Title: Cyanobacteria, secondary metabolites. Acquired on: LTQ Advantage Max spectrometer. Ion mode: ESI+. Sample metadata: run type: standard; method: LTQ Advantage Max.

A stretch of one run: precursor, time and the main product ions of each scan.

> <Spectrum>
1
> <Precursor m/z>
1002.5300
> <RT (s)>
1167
469.5093; 268 / 487.5267; 216 / 605.5812; 219 / 631.1794; 281 / 662.7529; 344 / 729.3594; 325 / 740.7394; 371 / 759.7262; 352 /
765.2828; 269 / 766.2804; 212 / 773.2095; 361 / 775.1639; 395 / 829.3822; 337 / 856.2705; 240 / 887.8257; 268 / 902.4158; 515 /
903.4476; 627 / 904.4904; 362 / 941.4758; 515 / 957.6165; 223 / 958.5922; 373 / 966.5364; 887 / 969.6685; 396 / 970.6561; 710 /
971.6884; 443 / 973.9436; 1000 / 983.6708; 685 / 985.4922; 423
//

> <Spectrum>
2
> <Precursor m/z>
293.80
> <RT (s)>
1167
117.0391; 38 / 131.1418; 39 / 138.9978; 36 / 145.0814; 33 / 149.1538; 38 / 150.9985; 415 / 158.9916; 108 / 161.1075; 64 /
165.0106; 38 / 173.0621; 39 / 177.0482; 213 / 197.1773; 38 / 223.1084; 47 / 229.1977; 90 / 237.2669; 63 / 239.0487; 33 /
257.1748; 225 / 275.1361; 1000 / 276.1523; 138
//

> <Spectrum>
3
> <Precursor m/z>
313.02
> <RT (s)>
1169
135.1139; 38 / 142.9792; 34 / 151.0070; 36 / 154.9304; 44 / 156.9342; 37 / 179.1567; 39 / 182.9648; 45 / 193.2036; 30 /
196.9881; 47 / 204.7803; 168 / 217.1696; 400 / 235.1936; 1000 / 252.1568; 70 / 252.9198; 380 / 295.1608; 43 / 296.1102; 38
//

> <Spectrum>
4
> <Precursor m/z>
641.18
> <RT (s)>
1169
297.2830; 33 / 329.2593; 306 / 356.7153; 62 / 357.3206; 1000 / 621.3072; 105
//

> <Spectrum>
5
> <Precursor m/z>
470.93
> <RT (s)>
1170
192.1658; 33 / 194.0919; 39 / 215.1433; 43 / 242.2098; 102 / 250.9148; 33 / 280.1068; 45 / 285.7722; 184 / 295.1335; 76 /
296.2394; 43 / 324.0255; 81 / 330.8983; 293 / 343.2823; 196 / 345.0587; 42 / 349.2879; 139 / 357.4166; 174 / 373.9928; 48 /
378.4432; 130 / 389.6797; 73 / 397.3889; 177 / 401.3405; 1000 / 415.1909; 106 / 432.2785; 36 / 433.3571; 45 / 433.9764; 39 /
435.3511; 111 / 436.7910; 112 / 452.0893; 219 / 453.1044; 195
//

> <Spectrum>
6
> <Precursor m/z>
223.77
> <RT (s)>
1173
80.9851; 332 / 96.9505; 278 / 105.0317; 71 / 109.0301; 245 / 114.0876; 209 / 121.0092; 213 / 131.0284; 62 / 139.0434; 615 /
144.8405; 161 / 150.1837; 119 / 154.1346; 339 / 165.0116; 204 / 165.9852; 70 / 167.9817; 989 / 177.1121; 66 / 177.9363; 112 /
181.0309; 148 / 182.8514; 1000 / 194.8845; 87 / 206.1292; 524 / 208.9909; 201 / 211.8546; 66
//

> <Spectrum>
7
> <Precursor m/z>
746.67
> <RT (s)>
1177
244.2614; 456 / 436.4976; 561 / 460.4230; 484 / 482.3983; 693 / 517.1644; 755 / 518.3679; 538 / 519.2784; 1000 / 537.3989; 498 /
554.3231; 572 / 572.8186; 434 / 574.8126; 515 / 601.8060; 859 / 602.4980; 563 / 603.4387; 772 / 604.5413; 464 / 606.0287; 437 /
634.4685; 589 / 646.0505; 587 / 677.7434; 529 / 682.1935; 755 / 709.4850; 555 / 710.3773; 727 / 711.5082; 421 / 714.0459; 848 /
715.7135; 438 / 727.4659; 795 / 728.4003; 750 / 729.2111; 438
//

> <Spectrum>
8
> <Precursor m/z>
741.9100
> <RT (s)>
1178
380.2900; 1000 / 381.3535; 179 / 439.4179; 254 / 440.4130; 43
//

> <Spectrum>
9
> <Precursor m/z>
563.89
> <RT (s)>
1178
195.1168; 67 / 251.1019; 272 / 252.1938; 52 / 317.2484; 64 / 333.2906; 85 / 335.1406; 1000 / 336.2439; 161 / 545.3822; 132 /
546.2910; 36
//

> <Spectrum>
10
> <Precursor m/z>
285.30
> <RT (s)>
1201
88.0146; 1000 / 89.0323; 386 / 102.0663; 224 / 103.1106; 175 / 177.1455; 31 / 229.2562; 63 / 253.1661; 53 / 256.8066; 77 /
258.0441; 41 / 267.2661; 93
//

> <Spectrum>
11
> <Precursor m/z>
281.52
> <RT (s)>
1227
114.0255; 43 / 166.0957; 48 / 225.2402; 31 / 263.1112; 138 / 264.1823; 1000
//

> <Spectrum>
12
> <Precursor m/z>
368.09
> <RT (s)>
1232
116.0283; 58 / 149.9089; 628 / 178.0567; 251 / 196.1800; 168 / 199.9871; 170 / 271.3179; 148 / 308.1290; 246 / 310.3863; 223 /
323.3873; 338 / 332.1501; 165 / 336.1432; 125 / 350.2031; 1000
//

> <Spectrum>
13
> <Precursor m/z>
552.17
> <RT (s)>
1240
305.1088; 1000 / 323.1257; 437 / 324.2832; 453 / 355.3101; 340 / 371.1333; 257 / 377.2750; 209 / 380.8024; 82 / 385.2870; 83 /
422.9980; 86 / 435.9589; 72 / 452.8164; 303 / 453.9575; 104 / 477.8740; 146 / 479.4922; 398 / 480.1289; 192 / 491.4300; 81 /
492.3730; 217 / 493.5474; 274 / 494.4136; 218 / 498.2758; 192 / 513.1794; 79 / 516.2136; 77 / 519.9988; 82 / 520.8118; 127 /
533.2590; 118 / 534.4650; 442 / 536.2915; 125 / 542.6213; 201
//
